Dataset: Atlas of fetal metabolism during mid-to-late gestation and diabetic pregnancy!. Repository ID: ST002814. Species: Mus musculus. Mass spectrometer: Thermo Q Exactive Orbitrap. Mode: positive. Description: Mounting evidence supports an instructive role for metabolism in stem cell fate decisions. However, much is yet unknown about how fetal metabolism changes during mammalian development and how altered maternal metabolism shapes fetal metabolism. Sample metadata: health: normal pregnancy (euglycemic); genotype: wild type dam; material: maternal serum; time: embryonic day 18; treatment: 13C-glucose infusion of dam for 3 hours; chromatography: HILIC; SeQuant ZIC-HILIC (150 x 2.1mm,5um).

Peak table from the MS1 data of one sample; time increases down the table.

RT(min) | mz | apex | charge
7.98 | 323.055 | 3.2e5 | -
7.98 | 649.095 | 2.5e5 | -
7.98 | 247.092 | 2.1e5 | -
7.98 | 71.789 | 1.5e5 | -
7.98 | 276.195 | 1.0e5 | -
7.98 | 114.055 | 7.4e4 | -
7.98 | 73.524 | 6.6e4 | -
8.03 | 293.157 | 3.4e5 | -
8.03 | 637.114 | 3.0e5 | 2
8.03 | 607.156 | 2.8e5 | 1
8.03 | 76.040 | 2.4e5 | -
8.03 | 78.766 | 2.1e5 | -
8.03 | 332.093 | 1.9e5 | -
8.03 | 175.071 | 1.8e5 | -
8.03 | 374.103 | 1.7e5 | -
8.03 | 88.039 | 1.3e5 | -
8.03 | 813.116 | 1.2e5 | -
8.03 | 376.082 | 1.0e5 | -
8.03 | 313.175 | 8.1e4 | -
8.03 | 175.107 | 7.1e4 | -
8.03 | 159.112 | 5.8e4 | -
8.03 | 100.076 | 4.4e4 | -
8.03 | 102.051 | 4.2e4 | -
8.08 | 943.184 | 4.3e5 | 1
8.08 | 337.048 | 3.9e5 | -
8.08 | 222.079 | 2.1e5 | -
8.08 | 315.026 | 1.6e5 | -
8.08 | 315.091 | 1.1e5 | -
8.08 | 123.040 | 9.5e4 | -
8.08 | 124.087 | 7.4e4 | -
8.08 | 164.066 | 7.1e4 | -
8.13 | 315.086 | 3.8e5 | -
8.13 | 471.005 | 3.6e5 | 1
8.13 | 490.161 | 2.3e5 | 1
8.13 | 315.218 | 2.0e5 | -
8.13 | 384.113 | 1.9e5 | -
8.13 | 168.043 | 1.6e5 | -
8.13 | 176.165 | 1.4e5 | -
8.13 | 429.978 | 1.1e5 | -
8.13 | 164.091 | 9.1e4 | -
